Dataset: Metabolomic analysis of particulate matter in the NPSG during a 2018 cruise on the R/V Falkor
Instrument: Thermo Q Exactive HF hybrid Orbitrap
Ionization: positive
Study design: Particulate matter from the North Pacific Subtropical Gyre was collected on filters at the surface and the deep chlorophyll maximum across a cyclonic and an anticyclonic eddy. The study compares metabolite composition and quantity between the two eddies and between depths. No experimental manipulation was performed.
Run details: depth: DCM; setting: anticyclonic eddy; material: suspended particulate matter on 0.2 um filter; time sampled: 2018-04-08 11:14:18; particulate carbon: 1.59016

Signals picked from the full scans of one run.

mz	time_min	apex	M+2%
61.029	0.06	1.3e6	-
108.056	0.11	3.3e6	-
84.056	0.11	3.0e6	-
109.077	0.11	1.4e6	-
179.093	0.11	1.1e6	-
95.061	0.11	1.1e6	-
60.045	0.11	8.9e5	-
126.066	0.11	8.5e5	-
125.071	0.11	8.5e5	-
83.015	0.11	7.2e5	-
107.061	0.11	6.0e5	-
138.066	0.11	4.4e5	-
187.098	0.11	3.9e5	-
111.092	0.13	4.7e8	-
88.076	0.13	6.1e7	-
114.092	0.13	4.3e7	-
96.081	0.13	4.2e7	-
139.123	0.13	3.9e7	-
112.076	0.13	1.6e7	-
137.107	0.13	6.8e6	-
97.077	0.13	4.3e6	-
86.061	0.13	3.4e6	-
130.086	0.13	3.4e6	-
112.087	0.13	2.9e6	-
98.072	0.13	2.4e6	-
101.071	0.13	2.1e6	-
125.108	0.13	1.9e6	-
94.066	0.13	1.7e6	-
138.103	0.13	1.4e6	-
124.087	0.13	1.4e6	-
152.118	0.13	1.3e6	-
75.056	0.13	1.0e6	-
113.071	0.13	9.3e5	-
127.087	0.13	8.9e5	-
163.098	0.13	7.9e5	-
141.102	0.13	5.6e5	-
101.026	0.13	4.3e5	-
89.035	0.13	3.7e5	-
100.051	0.13	3.7e5	-
72.081	0.14	3.7e7	-
131.118	0.14	2.6e7	-
123.041	0.14	1.7e7	15
70.066	0.14	1.6e7	-
85.077	0.14	1.3e7	-
74.097	0.14	9.6e6	-
98.097	0.14	7.2e6	-
164.067	0.14	6.2e6	-
116.107	0.14	4.6e6	-
141.051	0.14	2.1e6	-
100.113	0.14	2.0e6	-
80.050	0.14	1.7e6	-
89.108	0.14	9.6e5	-
118.066	0.14	9.1e5	-
144.138	0.14	5.9e5	-
151.098	0.16	1.0e6	-
140.082	0.16	9.0e5	-
110.072	0.16	8.5e5	-
154.098	0.16	7.4e5	-
165.114	0.16	7.4e5	-
177.114	0.16	7.1e5	-
195.124	0.16	6.1e5	-
181.109	0.16	6.0e5	-
168.113	0.16	5.1e5	-
167.093	0.16	4.9e5	-
191.129	0.16	4.9e5	-
193.109	0.16	4.6e5	-
114.067	0.16	4.4e5	-
207.124	0.16	4.4e5	-
204.125	0.16	4.0e5	-
248.149	0.16	3.7e5	-
234.135	0.16	3.6e5	-
218.140	0.16	3.4e5	-
190.109	0.16	3.3e5	-
216.125	0.16	3.3e5	-
230.140	0.16	3.1e5	-
221.140	0.16	3.1e5	-
208.120	0.16	3.1e5	-
234.918	0.17	3.4e5	-
168.946	0.17	3.2e5	-
290.196	0.30	6.4e5	-
276.181	0.30	5.6e5	-
308.207	0.30	4.2e5	-
324.077	0.30	3.7e5	-
422.275	0.30	3.5e5	-
284.197	0.30	3.4e5	-
292.175	0.31	4.3e5	-
322.186	0.31	3.6e5	-
324.202	0.33	1.0e6	-
366.249	0.33	3.8e5	-
392.264	0.36	3.4e5	-
406.244	0.40	3.3e5	-
294.191	0.42	5.4e5	-
135.102	0.50	1.5e6	-
352.233	0.50	9.2e5	-
350.217	0.50	6.9e5	-
380.228	0.50	6.2e5	-
334.223	0.50	5.8e5	-
338.217	0.50	4.3e5	-
382.244	0.50	4.2e5	-
376.233	0.50	4.2e5	-
394.244	0.50	4.0e5	-
420.259	0.50	3.9e5	-
364.233	0.51	9.4e5	-
367.094	0.51	6.9e5	-
408.259	0.51	5.5e5	-
348.238	0.51	4.5e5	-
346.223	0.51	4.4e5	-
348.202	0.51	3.4e5	-
378.212	0.51	3.1e5	-
332.207	0.57	3.8e5	-
392.228	0.57	3.4e5	-
306.191	0.59	1.2e6	-
378.249	0.66	3.4e5	-
390.249	0.68	3.5e5	-
296.046	0.77	1.3e7	-
341.104	0.77	2.0e6	-
336.202	0.77	9.3e5	-
362.217	0.77	7.0e5	-
318.191	0.77	5.6e5	-
309.041	0.77	5.5e5	-
292.212	0.77	3.4e5	-
404.264	0.77	3.2e5	-
304.176	0.80	4.4e5	-
320.207	0.81	8.4e5	-
297.050	0.92	5.6e5	-
269.035	0.94	1.5e6	-
262.165	0.95	4.7e5	-
228.196	1.66	3.2e5	-
172.133	1.78	7.1e5	-
432.280	1.78	3.2e5	-
388.254	1.81	6.9e5	-
109.102	1.81	6.5e5	-
226.180	1.83	9.6e5	-
244.191	1.83	7.3e5	-
289.249	1.83	3.8e5	-
344.228	1.86	1.1e6	-
300.202	1.89	1.1e6	-
283.175	1.89	5.9e5	-
100.076	1.95	1.2e6	-
239.149	1.96	1.4e6	-
256.175	1.96	5.8e5	-
190.957	1.96	5.1e5	-
188.958	1.96	5.1e5	-
397.912	1.96	4.7e5	-
399.911	1.96	4.4e5	-
155.107	2.02	3.4e5	-
195.123	2.04	1.7e6	-
95.086	2.06	6.9e5	-
183.102	2.06	5.8e5	-
138.091	2.07	5.7e6	-
239.139	2.07	5.0e5	-
202.180	2.09	4.5e5	-
152.071	2.13	1.6e6	-
151.097	2.18	4.6e5	-
124.041	2.22	6.6e5	-
124.076	2.22	3.7e5	-
206.139	2.29	4.8e5	-
182.118	2.35	5.5e5	-
188.128	2.90	3.2e5	-
353.936	2.98	8.7e5	-
144.982	3.02	2.7e6	46
233.915	3.02	3.2e5	-
139.050	3.12	3.3e5	-
121.040	3.13	4.5e5	-
171.084	3.15	2.1e6	-
153.074	3.16	1.5e6	-
150.113	3.24	6.7e5	-
273.089	3.48	1.1e6	-
268.104	3.48	6.2e5	-
138.056	3.82	2.7e7	-
136.062	3.82	2.7e6	-
388.036	3.82	6.4e5	-
137.059	3.83	4.2e5	-
139.053	3.83	3.8e5	-
353.936	3.89	9.0e5	-
355.934	4.03	4.4e5	-
181.102	4.04	3.6e5	-
154.053	4.36	4.3e5	-
115.076	4.41	5.2e5	-
61.040	4.73	8.4e5	-
123.100	4.74	4.3e5	-
112.051	4.78	4.5e5	-
137.046	4.79	4.6e5	-
282.279	4.79	3.1e5	-
144.102	4.93	1.6e6	-
132.102	5.03	3.2e6	-
76.076	5.16	1.3e7	-
130.159	5.31	9.7e5	-
117.049	5.35	9.6e6	2
112.051	5.35	1.3e6	-
127.073	5.35	9.6e5	-
233.090	5.37	3.3e5	-
182.015	5.41	1.1e6	-
111.081	5.41	8.8e5	-
338.342	5.41	7.8e5	-
121.101	5.41	4.9e5	-
99.045	5.41	4.0e5	-
278.160	5.41	3.7e5	-
181.011	5.46	3.4e7	-
179.005	5.46	1.5e6	-
